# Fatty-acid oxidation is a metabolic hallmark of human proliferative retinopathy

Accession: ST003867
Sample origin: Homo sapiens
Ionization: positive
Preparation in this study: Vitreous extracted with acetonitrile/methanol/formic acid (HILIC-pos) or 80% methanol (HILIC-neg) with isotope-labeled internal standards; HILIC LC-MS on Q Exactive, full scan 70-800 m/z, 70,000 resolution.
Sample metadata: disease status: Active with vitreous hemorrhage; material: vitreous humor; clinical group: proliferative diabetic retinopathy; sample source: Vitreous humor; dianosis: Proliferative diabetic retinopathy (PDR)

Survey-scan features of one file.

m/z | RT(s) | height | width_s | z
247.093 | 218 | 4.0e6 | 4 | 1
114.091 | 218 | 1.9e6 | 16 | -
616.177 | 221 | 9.4e6 | 6 | 1
651.146 | 221 | 2.3e6 | 6 | 1
115.050 | 222 | 6.8e6 | 3 | -
214.090 | 223 | 1.4e7 | 7 | -
247.093 | 224 | 3.8e6 | 6 | -
170.081 | 231 | 2.1e6 | 11 | 1
199.108 | 235 | 3.9e6 | 11 | 1
151.097 | 240 | 3.2e6 | 9 | -
155.045 | 242 | 2.5e6 | 2 | -
211.189 | 243 | 2.8e6 | 10 | 1
155.045 | 246 | 7.0e6 | 4 | -
267.059 | 251 | 2.2e6 | 9 | 1
155.045 | 252 | 8.5e6 | 5 | -
169.036 | 254 | 4.9e7 | 3 | -
245.077 | 254 | 3.5e7 | 14 | 1
209.056 | 254 | 2.6e7 | 14 | 1
155.045 | 254 | 8.9e6 | 5 | 1
179.045 | 254 | 6.4e6 | 14 | 1
169.036 | 256 | 5.4e7 | 2 | -
154.061 | 257 | 3.6e6 | 7 | -
169.036 | 258 | 6.0e7 | 7 | 1
195.123 | 260 | 2.4e6 | 9 | -
153.066 | 261 | 9.6e6 | 2 | -
153.066 | 264 | 2.4e7 | 4 | 1
158.027 | 264 | 5.8e6 | 20 | -
140.107 | 264 | 3.3e6 | 41 | 1
100.076 | 265 | 5.3e6 | 3 | 1
130.159 | 266 | 4.4e6 | 5 | -
85.028 | 266 | 3.0e6 | 17 | 1
176.055 | 266 | 2.0e6 | 6 | 1
134.045 | 267 | 2.6e6 | 7 | 1
462.151 | 267 | 1.2e7 | 12 | 1
130.159 | 267 | 6.2e6 | 2 | -
269.092 | 267 | 1.9e6 | 11 | -
102.066 | 270 | 2.1e6 | 7 | 1
140.107 | 271 | 3.0e6 | 10 | -
130.159 | 271 | 9.2e6 | 6 | 1
126.022 | 273 | 1.1e7 | 2 | 1
198.043 | 273 | 4.4e6 | 2 | 1
168.032 | 273 | 3.5e6 | 2 | -
158.027 | 273 | 6.6e6 | 3 | -
130.050 | 273 | 6.5e6 | 2 | -
74.096 | 273 | 2.2e6 | 20 | -
141.000 | 274 | 2.3e6 | 25 | -
248.092 | 274 | 2.2e6 | 2 | -
310.176 | 276 | 2.0e6 | 8 | -
198.185 | 277 | 3.3e6 | 13 | -
83.060 | 278 | 2.5e6 | 10 | 1
287.100 | 278 | 3.5e7 | 7 | 1
130.050 | 278 | 1.7e7 | 2 | -
214.090 | 279 | 4.2e7 | 101 | 1
158.027 | 279 | 8.5e6 | 10 | -
147.076 | 279 | 2.2e6 | 5 | 1
139.050 | 280 | 3.4e6 | 12 | -
118.065 | 280 | 2.5e6 | 32 | -
265.118 | 280 | 1.2e8 | 8 | 1
130.050 | 280 | 2.2e7 | 3 | 1
248.092 | 280 | 6.7e6 | 8 | 1
247.108 | 280 | 3.7e6 | 8 | 1
129.066 | 280 | 3.3e6 | 7 | 1
130.050 | 282 | 1.8e7 | 3 | 1
83.060 | 282 | 2.2e6 | 2 | -
216.085 | 283 | 1.9e6 | 57 | -
243.134 | 284 | 3.4e6 | 8 | 1
158.027 | 285 | 8.4e6 | 15 | -
198.185 | 285 | 3.1e6 | 10 | -
83.060 | 285 | 2.0e6 | 10 | -
141.000 | 285 | 2.7e6 | 12 | -
144.066 | 286 | 5.0e6 | 3 | -
85.028 | 286 | 2.8e6 | 4 | -
198.097 | 287 | 6.6e6 | 10 | -
180.087 | 287 | 4.5e6 | 10 | 1
145.049 | 287 | 2.7e6 | 10 | -
127.039 | 287 | 1.8e6 | 7 | 1
144.066 | 288 | 5.6e6 | 2 | -
118.065 | 288 | 2.3e6 | 9 | -
137.046 | 290 | 4.6e6 | 2 | -
144.066 | 290 | 6.3e6 | 4 | 1
151.061 | 291 | 3.5e6 | 7 | 1
137.046 | 292 | 3.7e7 | 3 | 1
203.053 | 293 | 3.0e7 | 14 | 1
137.046 | 294 | 4.9e7 | 4 | 1
138.049 | 294 | 2.9e6 | 5 | -
271.092 | 295 | 2.4e7 | 6 | 1
141.000 | 295 | 2.5e6 | 4 | -
79.021 | 295 | 2.4e6 | 5 | 1
159.028 | 296 | 6.4e6 | 5 | 1
139.050 | 296 | 4.3e6 | 4 | -
291.070 | 297 | 1.8e6 | 5 | 1
263.074 | 297 | 5.9e6 | 12 | 1
130.159 | 298 | 4.0e6 | 17 | -
141.000 | 298 | 2.4e6 | 3 | -
144.982 | 300 | 2.5e6 | 19 | -
141.000 | 300 | 2.2e6 | 5 | -
130.159 | 301 | 4.1e6 | 5 | -
153.066 | 302 | 3.1e6 | 2 | -
268.104 | 305 | 3.9e6 | 6 | 1
175.048 | 305 | 2.8e6 | 5 | 1
